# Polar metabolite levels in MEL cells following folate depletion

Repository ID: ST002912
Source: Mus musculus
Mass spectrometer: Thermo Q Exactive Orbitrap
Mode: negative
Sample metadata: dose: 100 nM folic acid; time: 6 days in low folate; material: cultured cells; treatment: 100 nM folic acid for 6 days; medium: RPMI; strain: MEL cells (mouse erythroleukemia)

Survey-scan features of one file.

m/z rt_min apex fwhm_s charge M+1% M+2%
171.067 7.25 2.3e5 11 - - -
150.018 7.25 2.2e5 12 - - -
155.010 7.25 2.2e5 9 - - -
259.130 7.25 2.1e5 11 - - -
338.074 7.25 2.1e5 12 - - -
189.041 7.25 1.7e5 9 - - -
137.036 7.25 1.7e5 11 - - -
116.036 7.25 1.5e5 23 - - -
111.020 7.25 1.4e5 14 - - -
344.042 7.25 1.1e5 9 - - -
283.079 7.25 9.3e4 39 - - -
210.039 7.25 7.1e4 14 - - -
154.943 7.25 6.1e4 25 - - -
126.020 7.25 5.6e4 18 - - -
202.012 7.25 5.3e4 9 - - -
324.035 7.25 4.1e4 9 - - -
169.088 7.25 3.8e4 58 - - -
189.077 7.25 3.8e4 9 - - -
157.026 7.29 3.3e5 11 - - -
146.966 7.29 2.7e5 11 - - -
136.041 7.29 2.1e5 11 - - -
270.102 7.29 2.1e5 59 - - -
192.034 7.29 2.1e5 11 - - -
187.025 7.29 1.4e5 9 - - -
114.937 7.29 1.3e5 48 - - -
125.901 7.29 1.2e5 11 - - -
140.987 7.29 1.2e5 9 - - -
272.027 7.29 1.1e5 60 - - -
175.062 7.29 1.0e5 14 - - -
275.998 7.29 9.8e4 11 - - -
219.015 7.29 9.7e4 11 - - -
176.003 7.29 8.6e4 9 - - -
183.987 7.29 8.3e4 9 - - -
271.042 7.29 7.5e4 23 - - -
201.005 7.29 7.4e4 9 - - -
121.082 7.29 7.3e4 14 - - -
116.935 7.29 5.6e4 53 - - -
137.004 7.29 5.2e4 9 - - -
272.039 7.29 4.9e4 9 - - -
145.051 7.29 3.4e4 14 - - -
269.213 7.29 3.0e4 16 - - -
187.062 7.29 2.8e4 11 - - -
349.054 7.33 1.6e5 11 - - -
254.027 7.33 1.2e5 37 - - -
242.080 7.33 1.2e5 9 - - -
113.036 7.33 1.0e5 11 - - -
356.094 7.33 5.9e4 9 - - -
117.056 7.33 5.1e4 11 - - -
221.155 7.33 4.4e4 32 - - -
118.999 7.33 4.1e4 58 - - -
245.115 7.33 3.9e4 9 - - -
191.108 7.33 3.7e4 34 - - -
146.025 7.33 3.5e4 16 - - -
173.082 7.33 3.3e4 11 - - -
179.057 7.33 2.9e4 11 - - -
187.098 7.37 3.7e5 14 1 12 -
240.111 7.37 7.9e4 16 - - -
155.047 7.37 7.1e4 14 - - -
238.095 7.37 5.7e4 14 - - -
300.018 7.37 5.1e4 34 - - -
379.017 7.37 3.7e4 11 - - -
176.029 7.37 3.5e4 14 - - -
410.565 7.37 2.9e4 9 - - -
118.023 7.37 2.2e4 9 - - -
71.014 7.40 2.5e5 39 - - -
164.058 7.40 8.0e4 18 - - -
365.085 7.40 7.3e4 9 - - -
142.051 7.40 6.9e4 21 - - -
112.986 7.40 5.3e4 70 - - -
407.064 7.40 4.6e4 32 - - -
267.234 7.40 4.3e4 21 - - -
151.027 7.40 3.6e4 9 - - -
160.026 7.40 3.5e4 11 - - -
279.234 7.40 3.2e4 9 - - -
115.004 7.44 4.1e5 16 - - -
391.573 7.44 2.7e5 18 2 34 -
390.050 7.44 1.9e5 32 - - -
213.002 7.44 1.4e5 64 - - -
392.049 7.44 1.4e5 67 - - -
217.017 7.44 1.2e5 25 - - -
130.999 7.44 1.1e5 76 - - -
119.067 7.44 5.6e4 14 - - -
122.025 7.44 5.4e4 16 - - -
188.940 7.44 4.9e4 21 - - -
340.205 7.44 4.2e4 9 - - -
408.048 7.44 4.2e4 11 - - -
128.971 7.44 3.8e4 16 - - -
80.012 7.44 3.6e4 18 - - -
132.868 7.44 2.4e4 9 - - -
135.945 7.48 4.5e5 25 - - -
784.157 7.48 3.6e5 21 1 32 -
390.038 7.48 2.7e5 25 - - -
191.029 7.48 1.4e5 18 - - -
114.061 7.48 1.3e5 14 - - -
129.024 7.48 1.3e5 27 - - -
376.120 7.48 1.1e5 14 - - -
114.060 7.48 8.9e4 11 - - -
125.901 7.48 8.3e4 9 - - -
115.053 7.48 7.9e4 14 - - -
151.002 7.48 6.7e4 67 - - -
113.996 7.48 6.5e4 11 - - -
172.047 7.48 5.6e4 11 - - -
140.966 7.48 4.6e4 11 - - -
154.037 7.48 4.6e4 14 - - -
114.024 7.48 4.6e4 14 - - -
274.021 7.48 4.5e4 44 - - -
131.026 7.48 4.3e4 9 - - -
125.036 7.48 4.3e4 11 - - -
166.997 7.48 4.0e4 14 - - -
185.083 7.48 3.9e4 9 - - -
129.068 7.48 3.9e4 30 - - -
207.012 7.48 3.6e4 18 - - -
166.051 7.48 3.5e4 11 - - -
138.988 7.48 3.2e4 11 - - -
190.932 7.48 3.1e4 9 - - -
384.052 7.52 4.6e5 76 - - -
373.023 7.52 1.7e5 14 - - -
129.015 7.52 1.3e5 14 - - -
293.998 7.52 1.2e5 27 - - -
126.905 7.52 1.2e5 11 - - -
423.060 7.52 7.2e4 27 - - -
387.020 7.52 6.2e4 69 - - -
157.051 7.52 5.6e4 14 - - -
128.981 7.52 5.0e4 25 - - -
318.933 7.52 4.9e4 9 - - -
261.006 7.52 4.7e4 25 - - -
393.039 7.52 4.3e4 11 - - -
281.016 7.52 4.1e4 32 - - -
216.016 7.52 3.9e4 11 - - -
173.027 7.52 3.8e4 14 - - -
127.052 7.52 3.4e4 16 - - -
212.990 7.52 3.3e4 30 - - -
100.988 7.52 3.3e4 9 - - -
211.035 7.52 3.3e4 16 - - -
114.096 7.52 3.1e4 11 - - -
194.992 7.56 2.7e5 71 - - -
312.173 7.56 6.5e4 51 - - -
309.173 7.56 5.8e4 60 - - -
405.049 7.56 3.4e4 18 - - -
201.078 7.56 3.0e4 14 - - -
166.044 7.56 3.0e4 18 - - -
288.073 7.56 2.9e4 11 - - -
228.010 7.56 2.7e4 14 - - -
137.941 7.59 2.0e5 76 - - -
297.154 7.59 1.2e5 88 1 23 -
156.943 7.59 6.4e4 16 - - -
389.054 7.59 6.3e4 39 - - -
244.047 7.59 6.1e4 16 - - -
137.987 7.59 5.6e4 14 - - -
170.083 7.59 5.3e4 23 - - -
94.978 7.59 4.6e4 23 - - -
109.041 7.59 4.1e4 18 - - -
191.091 7.59 3.4e4 23 - - -
129.059 7.59 3.4e4 41 - - -
184.062 7.59 3.2e4 9 - - -
128.972 7.59 2.8e4 32 - - -
190.934 7.59 2.6e4 18 - - -
116.960 7.63 3.2e5 76 - - -
212.018 7.63 1.0e5 74 - - -
371.976 7.63 6.0e4 41 - - -
152.535 7.63 5.9e4 11 - - -
131.072 7.63 5.2e4 46 - - -
302.137 7.63 4.6e4 11 - - -
132.030 7.63 4.2e4 35 - - -
242.177 7.63 4.1e4 34 - - -
163.113 7.63 3.7e4 32 - - -
140.036 7.63 3.4e4 23 - - -
192.040 7.63 3.4e4 11 - - -
250.987 7.63 3.3e4 11 - - -
820.576 7.63 3.0e4 14 - - -
123.057 7.63 2.8e4 21 - - -
237.077 7.63 2.8e4 9 - - -
135.945 7.67 4.8e5 60 - - -
420.146 7.67 4.8e5 28 1 19 -
186.087 7.67 2.8e5 11 - - -
96.978 7.67 2.5e5 27 - - -
372.972 7.67 2.0e5 53 - - -
300.040 7.67 1.2e5 62 - - -
385.053 7.67 1.2e5 74 - - -
336.328 7.67 1.1e5 74 - - -
129.015 7.67 1.0e5 16 - - -
191.029 7.67 1.0e5 21 - - -
405.030 7.67 7.5e4 14 - - -
354.084 7.67 7.3e4 9 - - -
266.071 7.67 6.8e4 11 - - -
284.268 7.67 5.1e4 67 - - -
372.095 7.67 4.9e4 9 - - -
126.020 7.67 4.2e4 44 - - -
120.973 7.67 4.2e4 28 - - -
400.075 7.67 4.2e4 16 - - -
235.122 7.67 3.8e4 48 - - -
354.961 7.67 3.1e4 9 - - -
202.049 7.71 3.8e5 16 1 10 -
204.088 7.71 3.1e5 14 - - -
212.076 7.71 2.9e5 21 - - -
189.091 7.71 2.6e5 16 - - -
261.062 7.71 2.2e5 23 - - -
218.023 7.71 6.5e4 11 - - -
179.036 7.71 5.5e4 11 - - -
107.934 7.71 4.5e4 69 - - -
